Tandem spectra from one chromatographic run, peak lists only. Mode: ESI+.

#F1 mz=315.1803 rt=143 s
163.0725 999
165.0882 573
177.0885 276
287.0065 255
163.2019 154
165.1101 143
310.8254 112

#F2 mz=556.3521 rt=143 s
146.0809 999
556.3510 484
144.1008 331
393.2619 166
227.1735 136
293.1821 116
375.2468 99
147.1151 80
102.0963 55
231.2039 43
388.7393 34
146.1362 23
393.3153 23

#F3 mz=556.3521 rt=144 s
146.0824 999
144.1019 742
102.0562 169
145.1034 131
102.0926 95
345.6763 90
363.2495 74
144.1534 34
285.1766 33
146.1403 32

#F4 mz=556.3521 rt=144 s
146.0833 999
102.0537 961
128.0686 270
165.0906 267
144.0532 236
219.1401 235
205.1551 104
146.1271 30

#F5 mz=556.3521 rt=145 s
146.0831 999
556.3505 641
393.2614 422
121.1011 187
238.9088 76
411.8177 36
393.3360 28

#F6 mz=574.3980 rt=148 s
158.1193 999
574.3931 189
116.1062 182
159.1204 98
100.0762 73
160.1192 51
158.1688 33
158.9594 25
158.8746 22

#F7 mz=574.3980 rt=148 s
158.1190 999
116.0706 318
116.1058 133
100.0739 68
159.1246 66
113.0615 53

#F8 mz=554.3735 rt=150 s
158.1185 999
116.0713 914
116.1061 193
100.0757 154
114.0903 105
113.0612 86
140.1061 61
107.0889 40
117.0712 32
313.2164 29
159.1159 23

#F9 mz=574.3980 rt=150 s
158.1196 999
116.0710 500
116.1060 381
153.0883 377
114.0908 224
133.1022 124
219.1353 105
153.1129 87
157.8968 47

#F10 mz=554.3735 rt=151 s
158.1193 999
116.0715 695
116.1083 140
114.0933 136
113.0607 70
159.1109 63
117.0735 61
100.0733 46
158.1721 31
127.0978 31
101.0763 25

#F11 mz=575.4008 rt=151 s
575.4025 999
159.1207 568
158.1172 289
113.0599 63
161.9817 39
571.9324 37
573.0817 37
114.0585 37
159.1639 27
275.0778 27
346.8418 24
290.6908 22
573.4531 22
558.3964 22

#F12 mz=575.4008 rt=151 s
158.1189 999
575.4016 313
159.1219 190
113.0593 172
557.3656 147
117.1136 138
138.9047 93
157.8381 68
563.2087 26
138.9248 22

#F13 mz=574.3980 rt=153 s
158.1182 999
574.3927 308
159.1225 162
146.0828 158
116.0429 74
180.1433 68
158.8833 60
556.3806 56
158.1705 20

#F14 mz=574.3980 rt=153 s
158.1188 999
116.1050 410
416.2329 210
158.1561 75
437.6724 52
253.0858 52

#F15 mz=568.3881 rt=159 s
568.3898 999
158.1185 690
211.1387 113
116.1065 108
158.1709 86
159.1116 45
405.1855 27

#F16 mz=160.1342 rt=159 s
160.1338 999
115.0539 449

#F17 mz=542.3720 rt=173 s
144.0980 999
468.1408 98
384.1770 89
405.2465 63
263.1651 62

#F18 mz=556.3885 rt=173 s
158.1181 999
113.0578 177
102.0565 175
556.3928 67
116.0724 56
114.0944 38
159.1244 33
553.6211 22

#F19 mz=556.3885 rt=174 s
158.1167 999
116.0720 444
116.1046 147
121.1026 135
101.0247 104
113.0596 84
205.1665 83
114.0891 76
137.0973 76
182.1102 75
191.1496 73
101.0397 47
114.0986 38

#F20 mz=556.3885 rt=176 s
556.3875 999
158.1173 630
116.1089 140
140.1059 115
116.0658 87
550.6612 24
158.1692 20

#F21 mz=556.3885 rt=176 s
158.1177 999
116.1084 200
538.3777 139
146.0779 94
158.1604 56
158.1795 21

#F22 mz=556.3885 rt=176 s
158.1184 999
116.1073 398
100.0737 220
195.1437 94
116.1366 49

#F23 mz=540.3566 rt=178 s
144.1024 999
540.3544 531
145.1034 201
144.1467 52
158.1173 45
537.2384 40
273.7635 30
231.2421 25
145.1494 22
526.2617 20

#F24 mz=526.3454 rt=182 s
146.0819 999
158.1169 259
116.1091 143
363.2532 118
241.1512 65
128.0683 62
257.1597 52
197.1192 42
367.8555 39
523.1103 34
158.1517 32
146.1362 29
364.7125 27
148.1538 23

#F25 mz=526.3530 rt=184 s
146.0807 999
158.1203 422
223.1352 343
363.2576 234
328.2091 209
364.2541 156
508.3213 137
523.0246 99
147.0925 87
361.9135 66
364.2740 55
123.0811 48
146.1278 48
189.1648 42

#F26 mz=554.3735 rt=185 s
554.3768 999
158.1164 194
552.0748 29
325.9870 27
267.3191 16
435.4912 10

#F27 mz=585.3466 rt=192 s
293.1759 999
235.1359 368
294.1791 215
234.1266 195
139.0382 155
122.1072 127
132.0927 97
193.0848 86
219.1033 73
171.1105 64
159.1159 51
293.1334 50
173.1280 47
293.6998 38

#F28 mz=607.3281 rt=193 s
315.1561 999
257.1147 186
504.2116 102
313.3019 48
257.1542 44
315.2329 41
260.0292 39
313.3271 31

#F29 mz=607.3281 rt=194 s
315.1611 999
313.8893 171
313.3096 146
421.1392 50
315.2148 49

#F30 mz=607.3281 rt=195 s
607.3250 999
315.1567 858
315.7279 90
315.9870 80
313.2657 67
316.1549 41
315.8423 35
428.2455 27
315.7961 24
492.1878 20

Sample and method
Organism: Salinispora mooreana
Acquired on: 6520 Quadrupole Time-of-Flight LC/MS
Time: day 12
Medium: A1 medium
Strain: CNS_237
Extract: ethyl acetate
Setting: isolation site: Palau
Data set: Salinispora chemotyping project
Keywords: salinispora
Accession: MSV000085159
